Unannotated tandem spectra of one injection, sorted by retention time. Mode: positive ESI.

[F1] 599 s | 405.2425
strong (>30%): 163.1473 189.0542 243.1005 255.1021 269.1129 405.2419
medium (5-30%): 81.0637 131.0468 149.1284 164.1493 188.0465 190.0555 201.0556 203.0661 215.0688 229.0867 255.1434 270.1166 271.1150 295.1262 312.3630 372.8062

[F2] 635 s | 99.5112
strong (>30%): 88.0014 97.0100 99.5117

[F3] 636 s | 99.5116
strong (>30%): 88.0023 96.9907 97.0079 97.0267

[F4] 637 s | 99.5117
strong (>30%): 87.9319 88.0001 97.0099 97.0271 98.0054

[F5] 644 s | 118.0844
strong (>30%): 118.0843
medium (5-30%): 75.9372
weak (<5%): 92.9433 97.0179

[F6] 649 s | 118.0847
strong (>30%): 118.0833
medium (5-30%): 94.9443 96.9857

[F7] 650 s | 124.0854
strong (>30%): 124.0846
weak (<5%): 84.9587 100.0333 102.9729 107.0592 115.9640 120.9782 122.0431

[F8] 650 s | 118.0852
strong (>30%): 118.0834
medium (5-30%): 76.9327 78.9344 94.9378
weak (<5%): 92.9462

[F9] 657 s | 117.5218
strong (>30%): 76.0385 102.9328

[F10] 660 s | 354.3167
strong (>30%): 331.3044 354.3135
medium (5-30%): 95.0174 117.0724 139.9840 140.8877 143.0685 147.0817 159.1181 259.0796 269.8724 295.2812 306.9240 308.9282 313.2887 319.8796 326.8112 330.8652 333.8143 343.6914 352.8023
weak (<5%): 131.0841

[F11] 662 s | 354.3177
strong (>30%): 331.2993 354.3207
medium (5-30%): 80.9416 111.1149 117.0755 119.0872 121.0663 147.0759 162.8810 189.9681 202.0275 216.9232 257.1481 258.8883 284.8125 307.1120 310.2169 313.2841 314.2961 331.0504 331.2538 332.2906

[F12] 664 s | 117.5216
strong (>30%): 102.9390 104.9471 115.9629

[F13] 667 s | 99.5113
strong (>30%): 88.0032 97.0105
medium (5-30%): 88.9993 92.9461

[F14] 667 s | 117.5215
strong (>30%): 74.9384 76.9288

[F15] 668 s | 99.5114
strong (>30%): 88.0026 97.0083

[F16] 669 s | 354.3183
strong (>30%): 75.0255 331.3023 332.3058 354.3192
medium (5-30%): 83.0228 93.0374 111.1143 115.9601 150.0786 153.1608 163.1082 217.1966 225.0336 254.8648 276.0200 281.9005 291.8645 319.7507 323.9700 330.8404 349.3173 352.3570

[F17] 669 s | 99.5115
strong (>30%): 78.9973 88.0028 88.0211 89.0000

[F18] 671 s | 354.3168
strong (>30%): 331.3114 354.3168
medium (5-30%): 78.0033 79.0006 79.0212 95.0099 131.0891 148.0809 157.0801 215.0957 220.0356 233.2240 260.9539 269.1433 270.8246 285.2705 313.2771 313.2986 329.8552 330.8416 332.3092 333.3073

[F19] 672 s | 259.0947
strong (>30%): 259.0972
medium (5-30%): 105.0674 141.0664 148.0874 189.0560 198.1689 202.0762 205.0478 211.8755 215.0657 217.0445 217.0829 228.0665 229.0470 229.9029 230.9355 235.8993 241.0767 243.0710 245.8884 252.9445 253.8962

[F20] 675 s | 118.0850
strong (>30%): 118.0837
medium (5-30%): 75.0574 76.9321 104.0170 104.9408

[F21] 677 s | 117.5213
strong (>30%): 93.9517 94.9441

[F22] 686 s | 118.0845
strong (>30%): 118.0850
weak (<5%): 104.9350

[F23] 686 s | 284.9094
strong (>30%): 116.9677 228.8931 229.8918 233.8963 243.8841 251.9070 256.8858 261.8937 267.1685 279.8675 279.9021
medium (5-30%): 119.9676 199.1993 203.8894 208.9029 210.8824 220.8634 226.8976 229.1224 240.8701 243.0307 262.9243

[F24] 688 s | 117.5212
strong (>30%): 76.9319 94.9405 97.9342 105.0198 115.9589

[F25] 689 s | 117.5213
strong (>30%): 74.9377 76.9277 94.9396 104.9311

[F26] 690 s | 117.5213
strong (>30%): 94.9303 94.9456 97.0083

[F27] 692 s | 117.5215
strong (>30%): 94.9422

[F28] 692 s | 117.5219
strong (>30%): 92.9439 94.9346 112.9537

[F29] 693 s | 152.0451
strong (>30%): 152.0461
medium (5-30%): 83.0586 113.0741 121.0640 124.0832 133.9320 135.0917

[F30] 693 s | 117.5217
strong (>30%): 92.9448 94.9393 100.0368 112.9516

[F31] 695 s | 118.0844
strong (>30%): 118.0845
medium (5-30%): 85.0373 94.9433 98.9484

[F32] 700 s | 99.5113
strong (>30%): 97.0079
medium (5-30%): 88.0038 98.0057

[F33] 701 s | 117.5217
strong (>30%): 76.9018 76.9315 94.9430 95.9479 111.9534

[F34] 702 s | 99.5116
strong (>30%): 88.0019 96.9755 97.0087
medium (5-30%): 92.9477

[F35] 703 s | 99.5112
strong (>30%): 88.0031 97.0076
medium (5-30%): 92.9451

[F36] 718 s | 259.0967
strong (>30%): 117.9596 135.9704 163.1484 170.0587 172.0700 187.0669 191.8929 198.0705 198.1024 205.0500 212.8796 213.0530 217.0461 219.1118 229.0481 238.8696 241.0821 243.0609 244.0607 244.0856 253.9040 255.8966

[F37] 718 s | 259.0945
strong (>30%): 90.9739 187.0358 189.0530 190.0538 192.8708 202.0572 203.0683 205.0487 217.0540 219.0644 220.8530 228.8921 229.0468 229.8905 230.8882 231.0645 231.8917 233.8925 235.8499 253.8991
medium (5-30%): 231.0921 242.1782

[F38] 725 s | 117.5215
strong (>30%): 94.0320 94.9427 96.9502

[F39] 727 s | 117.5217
strong (>30%): 76.9321 92.9431 97.0175 115.9635

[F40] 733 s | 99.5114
strong (>30%): 97.0084
medium (5-30%): 74.9349 78.9989 83.0826 88.0051 98.0056

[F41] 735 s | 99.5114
strong (>30%): 88.0022 96.0082 97.0107
medium (5-30%): 92.8682 98.0079

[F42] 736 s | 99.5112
strong (>30%): 88.0033 88.0911 97.0081

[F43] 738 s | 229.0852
strong (>30%): 229.0819
medium (5-30%): 119.9734 145.0940 145.9515 146.0683 147.0401 155.9751 158.0677 163.9649 169.0607 175.0401 181.9715 187.0402 197.0609 204.9673 211.1254 213.0386
weak (<5%): 200.9713 219.0985

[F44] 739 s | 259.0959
strong (>30%): 259.0984
medium (5-30%): 105.0415 149.0840 205.0551 216.1118 217.0885 222.8985 227.0764 228.0736 229.0487 233.9100 243.0643 246.0708 252.9032
weak (<5%): 115.9612 117.9594 136.0483 189.0168 206.0489 234.8971 245.8843 247.1646

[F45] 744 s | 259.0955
strong (>30%): 259.0971
medium (5-30%): 90.9744 115.9596 151.0384 179.9738 189.0525 190.0547 193.0439 198.0633 199.0931 200.1278 202.0258 205.0468 211.0356 217.0872 218.1378 226.0608 229.0214 229.0547 232.0911 235.9008 256.8966

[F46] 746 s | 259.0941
strong (>30%): 259.0923
medium (5-30%): 146.0746 159.0793 176.1177 183.1378 194.8743 202.1048 205.0456 214.1116 217.0529 217.8820 227.0693 229.0474 230.0484 230.8918 233.8825 235.8915 236.8820 237.8690 243.0682 244.0663 247.7398

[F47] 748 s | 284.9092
strong (>30%): 220.8696 261.8931
medium (5-30%): 80.9468 113.0551 116.9703 187.1023 212.8370 213.8649 228.8599 228.8927 233.9000 235.9171 238.8774 243.8855 245.8747 251.9043 253.9168 256.8860 262.8909 263.8866 279.9033 283.2536

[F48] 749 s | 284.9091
strong (>30%): 233.8965 261.8929 279.9045
medium (5-30%): 80.9460 116.0644 164.1012 192.8656 210.8822 212.9079 220.8707 228.8925 234.8976 238.8771 251.9154 256.8868 259.9033 263.8970 279.8489 280.9073 281.8935 283.2416 283.2817

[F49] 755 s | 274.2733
strong (>30%): 274.2746
medium (5-30%): 165.0499 166.9420 172.0760 202.0813 206.8564 224.0987 226.0824 233.1439 235.0345 256.9074 270.9218 272.7156

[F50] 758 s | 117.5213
strong (>30%): 76.9302

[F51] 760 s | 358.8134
strong (>30%): 190.9015
medium (5-30%): 80.9475 117.9607 121.0349 158.9636 174.0442 188.9530 191.8428 191.9143 208.9086 220.8712 243.8432 288.8900 294.2686 304.8356 311.9864 312.7641 324.6879 324.8003 334.8207 336.8510 357.1638

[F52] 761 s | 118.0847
strong (>30%): 118.0843
medium (5-30%): 103.9350

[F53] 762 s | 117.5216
strong (>30%): 94.9392

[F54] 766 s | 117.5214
strong (>30%): 104.0173

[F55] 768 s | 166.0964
strong (>30%): 124.0873 166.0982
medium (5-30%): 83.0602 119.9395 120.0666 125.0798 148.0844

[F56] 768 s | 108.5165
strong (>30%): 83.9523 90.5088 97.0083 99.5133 108.5175

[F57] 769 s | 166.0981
strong (>30%): 83.0594 122.0580 124.0864 126.0830
medium (5-30%): 126.0636 148.0864 150.0543 150.0868

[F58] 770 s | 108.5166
strong (>30%): 86.5034 99.5118 108.5176
medium (5-30%): 98.0090

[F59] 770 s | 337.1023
strong (>30%): 337.1036
medium (5-30%): 90.9760 162.0968 200.8665 271.8529 278.1693 286.8568 290.8593 294.0494 309.8603 318.1994 318.7947 335.2136
weak (<5%): 314.3296

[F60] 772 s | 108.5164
strong (>30%): 99.5109 108.5165
medium (5-30%): 86.5026 88.0026 97.0062 100.5008

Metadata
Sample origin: Citrus sinensis
MS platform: maXis 4G
Preparation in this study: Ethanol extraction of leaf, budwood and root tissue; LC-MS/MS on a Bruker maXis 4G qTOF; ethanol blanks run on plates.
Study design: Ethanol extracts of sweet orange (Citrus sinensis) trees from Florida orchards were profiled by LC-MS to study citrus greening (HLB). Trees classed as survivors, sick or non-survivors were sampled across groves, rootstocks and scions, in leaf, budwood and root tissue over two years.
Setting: orchard grove
Extract: ethanol
Genotype: rootstock Sour Orange
Health: Survivor
Material: Budwood
Strain: Parson Brown scion
Disease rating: 2
Title: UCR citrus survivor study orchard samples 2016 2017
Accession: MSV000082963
